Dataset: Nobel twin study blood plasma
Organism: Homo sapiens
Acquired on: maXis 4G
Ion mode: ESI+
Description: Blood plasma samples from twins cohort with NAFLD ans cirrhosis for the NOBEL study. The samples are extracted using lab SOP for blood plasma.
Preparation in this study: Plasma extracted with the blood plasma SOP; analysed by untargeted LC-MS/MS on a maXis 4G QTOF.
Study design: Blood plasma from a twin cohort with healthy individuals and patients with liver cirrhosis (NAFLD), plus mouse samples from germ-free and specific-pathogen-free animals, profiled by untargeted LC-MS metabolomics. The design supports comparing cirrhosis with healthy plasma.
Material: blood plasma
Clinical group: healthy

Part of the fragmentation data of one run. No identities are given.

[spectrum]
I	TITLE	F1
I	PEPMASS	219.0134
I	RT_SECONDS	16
mass,Relative intensity
80.943,508
82.939,893
85.024,842
86.027,152
90.973,758
104.987,152
123.108,161
144.093,152
158.008,165
158.953,326
159.019,246
159.051,589
160.024,605
161.010,372
162.039,999
164.021,309
191.025,182
219.009,419

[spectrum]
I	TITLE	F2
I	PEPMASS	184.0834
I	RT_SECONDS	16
mass,Relative intensity
123.054,21
125.014,999
126.017,28
143.022,132
184.085,922

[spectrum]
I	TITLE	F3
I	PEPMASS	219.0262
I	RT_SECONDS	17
mass,Relative intensity
85.027,426
90.977,243
99.044,176
102.052,142
104.106,127
114.064,135
125.013,127
130.080,131
145.107,183
150.958,123
150.977,206
159.062,498
160.033,307
161.015,138
162.049,999
163.037,153
177.058,266
217.156,176

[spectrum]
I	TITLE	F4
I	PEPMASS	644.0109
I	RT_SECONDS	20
mass,Relative intensity
135.003,62
164.921,37
176.065,75
180.003,23
180.894,23
203.052,143
204.062,37
219.027,17
220.038,16
222.877,22
226.046,36
231.080,17
256.817,17
267.046,35
280.094,18
291.986,21
367.121,20
644.012,999

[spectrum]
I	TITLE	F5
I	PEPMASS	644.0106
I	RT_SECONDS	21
mass,Relative intensity
82.945,21
135.003,22
164.033,18
164.921,52
176.028,16
176.066,60
191.077,26
198.862,17
203.053,186
204.068,14
208.994,14
222.876,15
226.041,32
248.030,18
280.837,15
317.991,21
351.939,14
644.012,999

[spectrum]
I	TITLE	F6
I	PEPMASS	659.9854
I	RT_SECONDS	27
mass,Relative intensity
80.948,221
135.000,202
138.907,167
164.027,187
164.922,310
176.067,704
182.081,221
191.070,226
203.053,999
226.039,384
229.003,212
262.077,182
302.017,182
316.137,276
333.875,187
351.933,276
511.903,187
642.999,177

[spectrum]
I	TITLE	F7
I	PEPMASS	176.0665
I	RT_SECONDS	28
mass,Relative intensity
84.959,56
100.074,49
102.971,31
115.004,34
115.085,38
116.069,176
116.975,34
118.942,44
130.095,104
141.087,33
156.029,23
158.097,48
159.075,65
169.045,44
176.066,999

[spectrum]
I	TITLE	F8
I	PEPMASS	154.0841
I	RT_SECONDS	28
mass,Relative intensity
95.072,50
119.017,66
135.024,63
136.035,77
154.081,999

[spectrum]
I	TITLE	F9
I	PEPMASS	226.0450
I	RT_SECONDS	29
mass,Relative intensity
79.053,122
104.993,85
113.963,83
120.080,239
122.029,105
122.061,182
131.968,100
132.104,114
135.006,88
142.085,202
161.966,80
167.087,140
177.979,134
183.983,77
189.173,77
202.044,117
206.885,80
226.045,999

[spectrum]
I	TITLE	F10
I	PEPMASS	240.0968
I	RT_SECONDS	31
mass,Relative intensity
85.029,178
87.100,141
110.068,150
113.967,164
120.008,292
135.167,155
136.076,146
140.068,242
155.078,173
165.054,173
172.004,141
182.079,356
198.125,178
205.064,173
208.022,141
215.008,246
223.073,547
240.096,999

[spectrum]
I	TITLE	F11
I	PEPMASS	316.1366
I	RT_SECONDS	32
mass,Relative intensity
86.099,159
120.054,85
126.092,85
132.076,87
132.101,503
149.015,122
154.080,192
166.057,142
176.064,110
182.085,159
183.090,117
196.093,257
200.027,97
201.067,87
203.055,130
227.144,100
305.144,85
316.140,999

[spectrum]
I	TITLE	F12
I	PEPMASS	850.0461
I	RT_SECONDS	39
mass,Relative intensity
154.078,81
228.087,68
228.909,66
236.979,75
245.088,61
247.935,129
299.925,80
359.941,107
377.988,63
436.015,61
644.005,76
656.450,70
695.976,124
808.001,999
808.897,63
808.994,97
809.023,117
850.047,129

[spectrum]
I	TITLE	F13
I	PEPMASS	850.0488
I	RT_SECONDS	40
mass,Relative intensity
173.995,57
182.970,53
190.961,56
215.914,59
227.077,70
228.908,101
245.940,66
249.062,79
400.026,70
559.123,50
644.707,56
675.977,130
695.989,80
705.410,53
793.019,53
807.999,999
808.999,156
850.044,101

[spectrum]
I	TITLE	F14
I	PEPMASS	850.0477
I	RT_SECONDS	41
mass,Relative intensity
226.054,69
227.077,77
227.926,60
229.086,64
249.057,132
281.933,60
299.925,61
347.988,60
352.902,60
451.971,60
501.168,66
543.950,61
545.966,60
563.960,61
644.023,72
675.995,70
808.002,999
809.002,106

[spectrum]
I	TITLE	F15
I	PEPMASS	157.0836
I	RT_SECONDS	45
mass,Relative intensity
95.900,53
95.972,62
97.967,74
99.046,129
99.066,60
110.067,139
130.065,69
139.032,76
139.962,96
142.076,105
143.048,50
144.962,103
157.084,999

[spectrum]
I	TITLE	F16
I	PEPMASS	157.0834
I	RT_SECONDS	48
mass,Relative intensity
80.949,82
95.084,78
97.067,100
101.001,59
110.049,90
110.073,100
128.953,154
129.109,72
130.068,90
132.080,65
140.959,45
142.083,33
148.039,80
157.084,999

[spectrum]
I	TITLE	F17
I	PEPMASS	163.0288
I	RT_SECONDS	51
mass,Relative intensity
84.959,999
85.029,114
91.056,84
97.030,96
102.060,127
102.967,220
103.039,99
103.053,158
107.038,111
116.995,84
120.042,152
120.082,482
122.040,93
123.047,133
130.100,114
136.039,96
145.044,108
159.969,118

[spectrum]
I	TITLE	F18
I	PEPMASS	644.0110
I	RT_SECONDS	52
mass,Relative intensity
118.997,62
142.947,64
190.910,62
227.083,65
249.062,64
278.974,60
317.986,77
322.791,58
347.917,56
366.022,54
391.018,65
431.094,67
515.152,54
561.489,73
562.005,64
597.861,65
606.210,56
644.015,999

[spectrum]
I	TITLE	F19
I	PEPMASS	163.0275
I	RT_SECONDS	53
mass,Relative intensity
84.961,999
98.974,107
102.971,257
116.951,98
116.997,107
117.038,129
117.939,162
120.064,138
120.082,450
126.972,159
131.050,107
132.967,199
133.040,147
145.000,147
145.070,126
148.961,123
149.066,141
163.031,221

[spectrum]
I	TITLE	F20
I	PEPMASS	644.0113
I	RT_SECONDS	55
mass,Relative intensity
142.910,46
176.035,41
203.053,91
227.080,34
250.924,46
260.001,52
297.963,46
311.858,42
320.999,46
331.881,40
338.039,39
387.021,45
408.080,41
497.072,52
500.956,36
581.021,37
607.961,35
644.011,999

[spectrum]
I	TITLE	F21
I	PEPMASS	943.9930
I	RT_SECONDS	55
mass,Relative intensity
194.020,66
227.081,106
336.975,53
353.038,68
443.975,53
447.142,55
451.940,62
474.014,66
555.941,66
558.971,87
597.855,60
606.052,60
613.807,53
659.009,58
702.013,96
739.654,70
894.787,53
943.995,999

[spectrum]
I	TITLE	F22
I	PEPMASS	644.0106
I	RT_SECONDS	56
mass,Relative intensity
189.074,105
204.036,99
226.044,218
257.976,102
351.078,102
353.814,142
367.035,102
402.082,134
407.085,90
408.091,110
422.921,96
454.768,119
456.511,96
476.304,119
478.211,131
501.035,93
507.140,119
644.012,999

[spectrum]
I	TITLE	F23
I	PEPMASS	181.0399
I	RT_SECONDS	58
mass,Relative intensity
84.959,150
97.064,135
97.970,285
120.028,135
120.052,194
122.058,999
124.050,187
134.994,139
135.055,220
136.075,212
138.960,143
141.959,717
142.945,132
149.031,146
150.959,154
157.973,139
159.970,563
178.980,190

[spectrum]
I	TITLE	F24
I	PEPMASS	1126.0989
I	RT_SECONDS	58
mass,Relative intensity
78.979,51
83.020,56
118.074,48
144.080,150
146.058,94
188.071,796
203.052,65
205.097,999
206.100,182
210.050,51
236.983,51
238.957,51
263.012,62
707.910,49
921.936,59
922.007,534
923.012,49
943.999,251

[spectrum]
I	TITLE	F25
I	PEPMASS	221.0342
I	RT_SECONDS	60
mass,Relative intensity
85.028,80
98.022,91
99.043,86
100.933,73
102.971,140
118.941,155
122.057,999
124.068,108
130.047,80
141.935,75
158.048,69
160.997,135
174.062,73
180.941,84
202.112,77
203.022,69
211.049,73
221.033,312

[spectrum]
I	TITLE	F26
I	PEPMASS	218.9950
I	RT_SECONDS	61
mass,Relative intensity
84.958,170
122.058,999
135.949,105
136.952,216
140.069,151
142.980,141
143.998,311
149.040,89
158.991,93
172.099,120
173.136,120
175.026,103
176.983,84
191.001,244
202.111,105
203.027,216
209.012,220
213.129,137

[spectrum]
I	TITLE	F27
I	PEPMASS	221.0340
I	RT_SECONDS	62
mass,Relative intensity
84.961,328
85.963,87
100.995,79
102.970,101
116.973,77
118.942,77
122.057,999
135.944,118
136.955,87
147.053,120
158.985,107
162.993,111
174.991,205
176.013,83
179.006,87
188.074,79
203.994,105
221.034,238

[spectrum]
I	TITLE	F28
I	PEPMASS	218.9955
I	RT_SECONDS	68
mass,Relative intensity
84.959,185
90.057,77
102.971,88
116.948,106
118.941,120
122.057,999
130.057,96
136.953,102
139.075,85
140.067,69
156.941,85
158.970,83
160.965,81
165.003,71
176.985,96
190.999,179
191.057,100
203.022,144

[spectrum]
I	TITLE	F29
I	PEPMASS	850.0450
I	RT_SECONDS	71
mass,Relative intensity
245.935,65
256.966,69
299.930,98
355.146,63
359.951,116
373.085,74
385.902,72
430.102,62
510.594,67
630.903,62
638.045,63
666.824,76
674.806,77
716.982,65
808.003,999
809.014,91
810.006,72
850.056,116

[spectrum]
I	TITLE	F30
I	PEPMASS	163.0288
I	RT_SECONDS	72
mass,Relative intensity
83.050,102
84.960,392
85.029,91
91.038,62
102.969,33
105.036,96
107.051,60
118.046,85
120.082,999
121.037,104
123.063,64
125.990,104
131.053,52
143.995,69
163.032,71

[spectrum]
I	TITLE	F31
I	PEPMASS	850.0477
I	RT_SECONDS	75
mass,Relative intensity
188.071,104
205.090,72
206.874,72
230.929,79
247.931,74
248.916,65
367.177,67
411.934,106
495.976,72
563.962,83
596.059,74
675.983,90
684.166,67
695.974,72
785.142,67
787.240,78
808.003,999
850.035,155

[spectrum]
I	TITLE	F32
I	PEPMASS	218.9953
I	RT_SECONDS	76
mass,Relative intensity
84.960,295
100.971,91
118.084,94
118.941,139
122.037,91
122.059,999
132.009,110
135.943,96
136.953,180
140.070,274
143.004,98
159.972,118
163.005,130
187.145,103
191.003,108
191.058,283
209.075,178
218.995,290

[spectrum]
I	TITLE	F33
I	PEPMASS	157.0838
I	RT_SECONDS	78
mass,Relative intensity
95.084,93
98.976,102
111.023,74
111.111,40
120.902,78
123.066,100
125.983,114
132.083,169
141.092,83
157.084,999

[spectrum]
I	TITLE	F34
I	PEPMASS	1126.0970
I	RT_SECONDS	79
mass,Relative intensity
118.070,28
146.061,92
157.077,28
159.090,53
188.071,849
189.076,82
201.092,28
203.054,147
205.097,999
206.100,86
209.086,34
356.020,30
738.939,29
921.940,42
922.012,365
922.984,67
923.039,39
944.003,62

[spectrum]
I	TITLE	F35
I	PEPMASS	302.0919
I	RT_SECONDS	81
mass,Relative intensity
91.044,91
128.985,91
146.061,270
147.065,108
159.095,172
184.029,207
188.073,999
200.952,98
202.035,187
203.051,83
203.111,108
205.095,409
206.109,129
227.078,124
229.087,129
241.058,88
258.141,96
282.937,91

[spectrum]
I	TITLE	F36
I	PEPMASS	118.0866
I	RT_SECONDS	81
mass,Relative intensity
116.051,63
118.088,999

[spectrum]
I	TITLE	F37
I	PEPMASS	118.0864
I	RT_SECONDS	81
mass,Relative intensity
89.937,62
90.952,102
91.052,89
108.038,95
115.013,82
118.085,999

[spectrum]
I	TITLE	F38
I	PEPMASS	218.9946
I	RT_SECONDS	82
mass,Relative intensity
84.961,245
112.993,69
118.944,96
122.058,999
128.984,77
156.013,82
157.138,67
173.104,81
174.995,127
175.028,66
178.075,82
185.983,79
190.014,66
191.003,230
202.037,112
206.044,90
207.117,64
209.073,67

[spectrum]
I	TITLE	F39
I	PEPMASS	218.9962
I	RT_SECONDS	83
mass,Relative intensity
84.957,296
86.963,115
122.057,999
129.022,99
130.993,99
134.972,84
137.112,125
147.064,97
152.061,89
159.102,97
161.015,82
177.986,145
190.999,227
193.002,201
196.988,79
208.016,84
209.072,89
211.047,89

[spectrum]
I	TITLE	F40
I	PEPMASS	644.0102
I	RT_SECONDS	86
mass,Relative intensity
122.057,86
164.038,84
219.027,69
256.939,71
288.110,76
290.998,84
297.025,79
313.972,81
357.089,89
362.051,103
442.864,91
445.025,84
457.113,76
475.063,79
566.951,89
586.206,113
619.244,96
644.011,999

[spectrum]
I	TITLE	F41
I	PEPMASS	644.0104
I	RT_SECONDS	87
mass,Relative intensity
132.045,52
203.895,68
217.080,76
229.965,100
242.937,62
380.126,86
383.945,72
390.955,76
391.069,60
393.019,76
410.795,70
462.329,108
473.108,64
473.823,68
476.016,62
551.617,56
612.784,54
644.008,999

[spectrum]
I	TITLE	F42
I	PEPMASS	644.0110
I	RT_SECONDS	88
mass,Relative intensity
127.167,75
174.039,92
214.999,124
225.152,83
255.017,110
312.797,70
338.000,94
339.054,78
390.995,78
416.066,113
421.440,89
423.246,108
433.333,75
469.025,89
524.116,108
594.919,75
609.082,92
644.011,999

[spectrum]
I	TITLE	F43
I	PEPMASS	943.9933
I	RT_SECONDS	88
mass,Relative intensity
203.052,127
235.085,83
238.103,78
307.722,70
350.985,132
409.940,97
516.075,86
567.578,164
580.002,94
674.772,97
689.490,94
731.863,73
737.937,75
738.036,94
764.933,102
866.088,116
928.968,73
943.986,999

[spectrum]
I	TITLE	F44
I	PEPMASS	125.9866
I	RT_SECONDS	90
mass,Relative intensity
80.992,78
81.071,78
84.959,999
88.934,83
98.029,114
101.079,71
102.972,54
103.024,109
106.947,71
109.100,107
117.013,83

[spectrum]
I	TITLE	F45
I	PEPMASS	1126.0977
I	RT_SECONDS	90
mass,Relative intensity
118.067,48
144.081,42
146.060,113
188.071,999
189.074,154
203.051,127
205.099,819
206.107,64
350.110,38
372.020,54
492.419,41
791.003,50
865.543,43
907.732,45
922.005,285
923.009,64
929.882,50
943.993,157

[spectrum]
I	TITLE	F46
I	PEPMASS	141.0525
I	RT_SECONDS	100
mass,Relative intensity
79.018,310
87.998,101
88.022,999
95.085,80
95.962,72
97.034,103
97.988,156
98.032,78
98.957,67
99.988,97
112.957,135
113.938,86
114.090,105
115.897,70
116.001,135
122.107,101
123.085,133
141.053,280

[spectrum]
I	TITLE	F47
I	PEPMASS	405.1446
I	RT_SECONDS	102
mass,Relative intensity
129.025,226
142.071,221
143.043,335
147.034,285
161.047,240
179.060,321
188.071,325
211.048,244
229.071,366
237.085,208
249.032,221
265.091,348
293.090,999
294.094,249
305.098,484
311.102,407
323.097,380
347.072,221

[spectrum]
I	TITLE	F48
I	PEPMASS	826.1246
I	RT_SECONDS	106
mass,Relative intensity
167.988,45
188.070,370
189.076,115
203.062,95
205.070,71
205.099,229
248.937,51
265.031,46
267.095,53
270.918,48
331.973,46
371.940,51
426.032,50
477.954,58
540.002,46
622.031,999
623.034,218
781.965,49

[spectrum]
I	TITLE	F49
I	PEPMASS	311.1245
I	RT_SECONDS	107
mass,Relative intensity
123.043,194
132.080,223
136.078,786
145.104,223
165.055,999
182.083,909
188.073,180
193.039,218
202.087,189
223.047,227
265.068,223
278.076,189
291.887,199
292.120,388
294.103,204
298.059,208
309.209,223
311.128,530

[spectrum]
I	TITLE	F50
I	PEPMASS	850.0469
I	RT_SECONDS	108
mass,Relative intensity
157.084,116
182.974,72
194.026,82
227.078,66
228.933,64
237.971,68
245.932,90
259.994,84
355.029,70
451.947,70
478.526,74
563.959,130
644.517,110
675.980,102
711.021,68
732.180,66
807.999,999
809.007,193

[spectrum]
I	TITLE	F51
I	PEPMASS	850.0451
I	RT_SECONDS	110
mass,Relative intensity
157.080,63
182.972,76
228.045,57
228.916,87
288.105,63
309.963,65
496.778,87
528.133,59
563.962,59
583.977,62
612.552,68
613.152,59
653.490,60
675.995,144
708.111,60
808.005,999
809.019,152
810.001,97

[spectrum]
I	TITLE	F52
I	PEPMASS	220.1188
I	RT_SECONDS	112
mass,Relative intensity
90.055,192
98.026,84
112.988,130
113.994,93
115.008,172
123.970,116
127.032,123
141.957,93
143.004,81
175.086,121
184.094,160
189.045,98
191.063,96
193.016,98
202.106,138
207.054,172
209.069,162
220.120,999

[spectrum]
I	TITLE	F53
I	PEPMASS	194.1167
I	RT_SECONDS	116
mass,Relative intensity
84.961,99
106.992,90
108.054,87
129.022,123
132.971,120
133.086,96
135.043,168
141.967,93
144.965,123
148.949,102
154.941,120
155.029,93
164.949,129
164.984,132
178.120,108
183.022,102
192.002,123
194.115,999

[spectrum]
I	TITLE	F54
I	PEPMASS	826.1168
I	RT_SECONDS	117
mass,Relative intensity
118.066,58
146.061,92
157.085,52
186.963,33
188.069,227
205.101,274
227.079,33
247.933,110
393.972,58
415.969,34
469.125,41
531.088,39
540.017,44
558.013,54
622.030,999
623.035,79
644.005,41
699.093,38

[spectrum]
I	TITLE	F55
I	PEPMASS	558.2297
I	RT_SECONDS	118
mass,Relative intensity
110.071,515
130.063,192
138.069,131
169.073,381
205.097,155
216.104,134
263.028,140
275.789,128
296.150,134
317.076,140
324.156,161
335.107,119
370.079,128
426.063,143
435.178,122
507.498,149
556.154,137
558.225,999

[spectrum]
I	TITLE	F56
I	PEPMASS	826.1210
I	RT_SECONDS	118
mass,Relative intensity
118.062,34
127.988,37
132.081,33
146.059,118
157.081,35
188.072,268
189.077,52
205.102,232
206.106,37
245.935,69
269.142,35
288.991,39
289.947,35
411.980,44
540.017,57
621.899,37
622.032,999
623.038,185

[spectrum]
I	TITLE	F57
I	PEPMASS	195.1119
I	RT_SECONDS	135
mass,Relative intensity
107.014,107
112.984,102
121.028,555
123.088,78
126.996,105
131.003,90
135.043,621
136.046,116
140.046,64
149.120,87
150.064,110
151.074,61
152.925,105
154.967,67
159.064,99
166.951,78
169.105,67
195.115,999

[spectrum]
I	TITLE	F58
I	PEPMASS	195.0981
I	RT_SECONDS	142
mass,Relative intensity
95.086,175
96.959,147
107.050,120
113.962,101
121.029,198
125.002,207
126.996,170
135.044,336
148.076,203
154.126,143
159.078,147
160.961,115
168.020,157
170.949,212
172.995,97
173.845,180
177.048,92
195.100,999

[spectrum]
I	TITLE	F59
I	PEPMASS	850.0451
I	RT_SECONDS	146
mass,Relative intensity
112.091,84
210.907,75
211.108,70
225.113,66
233.181,61
310.087,61
328.114,72
371.103,66
475.170,70
543.967,73
551.004,72
675.977,199
808.001,999
808.999,96
809.025,97
810.016,90
847.435,66
850.053,193

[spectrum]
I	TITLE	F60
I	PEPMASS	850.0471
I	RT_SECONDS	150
mass,Relative intensity
129.937,145
210.920,105
215.970,119
227.924,360
243.942,170
263.939,125
299.928,148
400.477,116
458.497,131
467.203,105
474.009,108
490.084,108
542.044,128
563.966,119
675.056,139
676.992,111
807.996,999
808.995,420

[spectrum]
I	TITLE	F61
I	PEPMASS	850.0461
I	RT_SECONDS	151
mass,Relative intensity
157.077,118
227.922,225
299.924,205
319.933,153
404.014,110
419.097,107
422.043,121
431.900,133
449.077,113
486.241,124
564.947,150
600.889,110
672.989,107
675.982,150
676.311,147
807.995,999
808.990,355
850.041,173

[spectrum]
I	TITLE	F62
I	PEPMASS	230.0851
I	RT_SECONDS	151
mass,Relative intensity
109.062,71
109.102,100
111.913,71
122.104,95
127.073,75
136.074,520
142.082,75
150.093,164
151.099,910
152.099,157
155.070,97
162.967,93
168.079,71
169.089,91
187.920,84
195.186,89
228.053,77
230.086,999

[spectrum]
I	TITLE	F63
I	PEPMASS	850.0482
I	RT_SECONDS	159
mass,Relative intensity
116.072,91
153.086,93
224.936,110
226.938,82
227.925,132
232.987,229
245.937,214
282.927,91
304.913,121
383.923,84
403.961,82
563.959,84
664.046,138
675.985,221
721.036,84
807.998,999
809.013,180
850.049,214

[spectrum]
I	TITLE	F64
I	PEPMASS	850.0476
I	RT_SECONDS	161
mass,Relative intensity
212.915,93
227.945,60
245.938,57
316.838,76
367.996,55
397.030,55
400.180,53
427.025,59
501.000,52
664.986,52
675.979,135
698.010,60
716.069,69
733.819,65
778.121,60
808.005,999
809.000,165
850.049,112

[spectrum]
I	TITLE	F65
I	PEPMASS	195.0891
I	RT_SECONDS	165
mass,Relative intensity
97.951,58
110.913,89
120.028,60
121.028,359
126.130,62
127.032,85
135.043,254
136.045,67
136.074,63
138.065,493
139.067,62
160.020,60
167.095,69
172.973,63
172.996,65
179.105,60
179.142,82
195.089,999

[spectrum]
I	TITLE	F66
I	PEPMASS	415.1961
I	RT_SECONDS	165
mass,Relative intensity
89.056,160
106.050,999
110.073,427
123.115,146
130.063,152
133.080,137
159.082,155
166.062,160
223.154,240
250.006,180
251.149,166
252.154,146
261.044,152
316.131,238
362.676,189
377.259,137
406.198,300
407.189,146

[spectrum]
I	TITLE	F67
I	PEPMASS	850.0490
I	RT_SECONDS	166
mass,Relative intensity
171.828,72
183.101,72
212.919,104
236.960,108
245.933,100
246.923,80
299.921,72
319.931,112
348.973,78
420.998,74
429.984,74
471.977,106
541.726,74
675.975,159
693.985,98
808.009,999
809.006,86
810.001,149

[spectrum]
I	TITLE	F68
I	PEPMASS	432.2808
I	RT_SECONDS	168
mass,Relative intensity
89.058,319
124.129,128
133.088,237
145.102,133
177.113,162
199.996,104
236.961,102
254.072,99
263.016,116
304.912,92
340.048,99
352.042,109
371.225,90
388.144,123
392.767,104
415.255,999
416.251,242
432.276,518

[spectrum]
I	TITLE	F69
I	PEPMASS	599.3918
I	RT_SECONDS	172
mass,Relative intensity
155.001,160
184.167,363
252.055,160
262.000,195
279.970,242
281.115,190
292.118,151
301.081,510
303.175,169
355.140,199
364.996,173
417.076,255
431.076,164
444.030,156
470.886,208
543.834,169
562.043,156
599.389,999

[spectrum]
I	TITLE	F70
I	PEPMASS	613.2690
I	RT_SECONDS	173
mass,Relative intensity
167.089,43
183.055,52
210.970,43
219.020,45
289.023,61
357.023,45
371.036,44
391.001,68
406.015,61
419.482,47
437.235,999
438.237,202
439.250,120
520.608,44
549.979,51
551.071,48
564.197,48
613.272,882

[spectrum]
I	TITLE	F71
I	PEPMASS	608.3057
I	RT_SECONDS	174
mass,Relative intensity
89.057,443
133.084,321
159.095,393
175.089,488
221.137,199
257.125,597
304.995,194
329.159,321
330.165,276
335.144,203
415.259,841
416.258,655
434.151,190
437.237,999
438.241,316
462.176,294
462.217,249
560.273,226

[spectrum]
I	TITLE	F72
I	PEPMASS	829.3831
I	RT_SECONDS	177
mass,Relative intensity
110.070,381
159.092,251
165.077,195
216.103,91
288.120,86
296.155,481
297.156,154
306.113,187
309.110,102
316.125,140
324.143,602
435.172,104
453.183,125
495.057,88
602.954,89
630.074,88
761.498,88
829.386,999

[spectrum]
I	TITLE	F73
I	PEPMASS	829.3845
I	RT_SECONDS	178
mass,Relative intensity
110.074,377
169.077,266
185.079,173
199.073,173
279.127,204
296.149,910
299.121,173
324.147,586
325.144,244
329.165,200
334.144,169
377.203,178
404.912,178
453.181,244
570.997,164
623.194,200
696.922,178
829.395,999

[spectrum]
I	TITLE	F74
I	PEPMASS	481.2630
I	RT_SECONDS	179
mass,Relative intensity
115.003,18
120.080,23
152.062,16
167.044,16
178.116,20
185.057,19
201.130,16
213.090,148
214.094,53
294.132,18
308.772,17
342.952,26
420.005,24
437.044,20
438.136,20
440.489,23
451.072,17
481.263,999
